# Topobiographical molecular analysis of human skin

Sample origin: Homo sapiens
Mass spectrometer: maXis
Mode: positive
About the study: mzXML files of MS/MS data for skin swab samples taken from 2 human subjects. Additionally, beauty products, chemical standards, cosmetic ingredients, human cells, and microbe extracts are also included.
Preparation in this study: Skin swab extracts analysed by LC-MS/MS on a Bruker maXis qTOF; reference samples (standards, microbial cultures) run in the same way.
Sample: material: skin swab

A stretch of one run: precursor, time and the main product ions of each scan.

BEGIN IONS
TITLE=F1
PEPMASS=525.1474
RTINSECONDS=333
523.312 58
515.211 42
507.483 42
504.255 42
473.363 92
468.073 42
457.356 60
404.488 60
366.213 64
365.132 54
364.180 42
360.272 70
349.226 42
349.177 42
343.118 54
339.101 44
337.095 100
329.670 42
310.108 54
300.214 42
271.211 64
261.106 66
247.101 48
229.153 44
209.151 74
185.070 44
176.065 42
170.115 44
165.093 52
164.073 50
160.122 42
155.089 50
149.129 46
149.057 72
105.067 54
99.923 48
END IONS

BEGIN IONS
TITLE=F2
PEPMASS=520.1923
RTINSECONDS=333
514.278 6
503.187 11
498.483 10
442.470 8
347.140 6
343.184 8
337.127 50
316.230 6
311.119 6
301.175 6
294.102 10
293.101 31
265.175 9
261.101 7
217.194 7
213.126 6
203.071 7
199.138 6
194.078 8
193.163 6
193.084 32
193.005 8
191.107 6
189.065 7
184.069 24
164.073 6
155.083 6
150.058 19
149.098 7
149.058 100
149.018 8
121.096 7
111.077 6
110.970 6
106.036 14
105.032 38
END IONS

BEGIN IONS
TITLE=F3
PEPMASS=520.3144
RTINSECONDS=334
517.310 4
337.122 5
293.099 6
221.115 7
193.085 5
185.074 6
184.072 100
163.073 10
150.060 5
149.058 24
124.997 11
105.030 6
98.980 5
END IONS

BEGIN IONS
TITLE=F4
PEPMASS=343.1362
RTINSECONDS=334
341.266 6
341.127 7
340.242 8
327.213 5
323.113 5
303.104 4
283.032 5
230.154 5
207.108 5
189.111 5
164.077 11
163.073 100
105.032 41
91.052 4
END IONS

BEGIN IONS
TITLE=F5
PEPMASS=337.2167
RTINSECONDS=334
335.218 100
319.132 40
300.255 71
282.250 40
281.239 38
279.219 41
265.181 40
263.252 36
254.259 36
248.249 36
237.961 33
235.081 41
179.139 33
177.087 34
170.096 43
163.074 34
163.030 33
155.100 38
154.944 33
149.054 33
143.107 40
133.099 36
124.988 38
110.975 38
END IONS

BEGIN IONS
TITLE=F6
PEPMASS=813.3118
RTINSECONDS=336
809.410 51
773.409 53
754.762 42
732.344 100
693.300 44
600.666 55
590.100 49
559.680 44
539.919 42
531.201 44
525.301 45
513.223 42
472.250 44
431.672 47
394.217 42
393.235 42
372.257 44
371.214 42
365.137 45
311.202 78
309.188 44
251.179 49
227.132 44
212.155 45
210.141 42
184.122 44
168.090 51
167.087 47
155.053 47
149.059 47
148.119 55
143.081 93
141.065 55
117.069 96
93.069 76
91.054 62
END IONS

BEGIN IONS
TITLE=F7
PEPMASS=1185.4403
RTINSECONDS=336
1183.455 50
1181.528 42
1126.470 42
1125.460 36
1067.438 44
1065.454 100
1007.443 47
1006.425 74
1005.426 99
989.250 36
946.402 67
945.409 97
886.393 67
885.379 97
826.370 62
825.362 47
705.336 67
503.278 50
375.143 62
358.166 44
338.109 38
324.181 48
271.140 83
269.144 36
243.139 39
233.125 42
229.099 35
207.113 36
195.116 38
191.107 38
171.119 44
156.089 39
131.084 53
129.068 77
119.086 39
105.068 77
END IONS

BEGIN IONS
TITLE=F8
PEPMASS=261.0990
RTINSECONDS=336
259.096 100
227.984 53
225.114 49
220.119 51
205.167 56
191.036 53
181.073 44
145.023 47
139.067 82
132.962 44
109.096 42
107.070 42
END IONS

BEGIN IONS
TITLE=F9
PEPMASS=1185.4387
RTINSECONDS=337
1183.546 33
1182.549 33
1181.528 37
1127.458 51
1125.466 65
1104.468 35
1068.456 35
1065.452 65
1005.429 100
947.404 34
946.412 84
945.409 76
887.387 33
885.392 34
826.365 40
825.368 99
766.334 35
765.341 57
705.334 47
645.304 51
563.295 33
504.286 42
503.272 40
445.277 35
443.250 48
401.235 40
258.118 33
246.136 31
239.144 43
237.088 33
207.115 55
195.106 45
194.112 31
181.101 34
144.093 33
106.073 31
END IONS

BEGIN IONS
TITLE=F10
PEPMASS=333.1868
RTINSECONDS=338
314.669 5
314.271 4
294.031 4
279.234 6
231.135 4
195.030 5
155.105 4
150.058 10
149.058 100
141.128 5
126.046 4
125.097 4
124.999 4
111.044 4
106.036 11
105.031 33
END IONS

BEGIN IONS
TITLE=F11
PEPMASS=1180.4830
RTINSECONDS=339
1125.474 25
1103.486 20
1065.448 100
1043.462 28
1006.439 25
1005.435 23
950.357 23
945.398 57
885.389 31
825.368 28
765.352 25
700.898 19
623.321 24
541.302 19
401.233 26
381.209 30
365.129 28
329.180 32
309.180 20
297.186 20
287.139 19
271.150 34
257.132 29
251.135 21
231.129 19
221.133 19
219.120 36
207.109 19
194.106 21
191.086 19
183.104 20
170.094 21
167.110 24
157.099 39
145.100 19
111.082 20
END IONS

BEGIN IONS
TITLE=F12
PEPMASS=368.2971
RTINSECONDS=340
366.274 6
366.136 100
365.136 11
352.282 5
351.249 8
348.256 5
343.149 7
342.040 5
330.053 5
316.116 6
311.247 6
307.258 25
293.323 5
293.169 4
277.220 9
267.189 5
255.157 5
244.099 5
223.079 5
213.161 5
204.038 5
194.062 7
189.158 4
187.096 4
165.091 4
163.074 4
159.109 5
151.149 4
151.115 5
149.992 5
149.129 4
149.100 5
146.026 5
127.003 5
121.096 4
106.082 10
END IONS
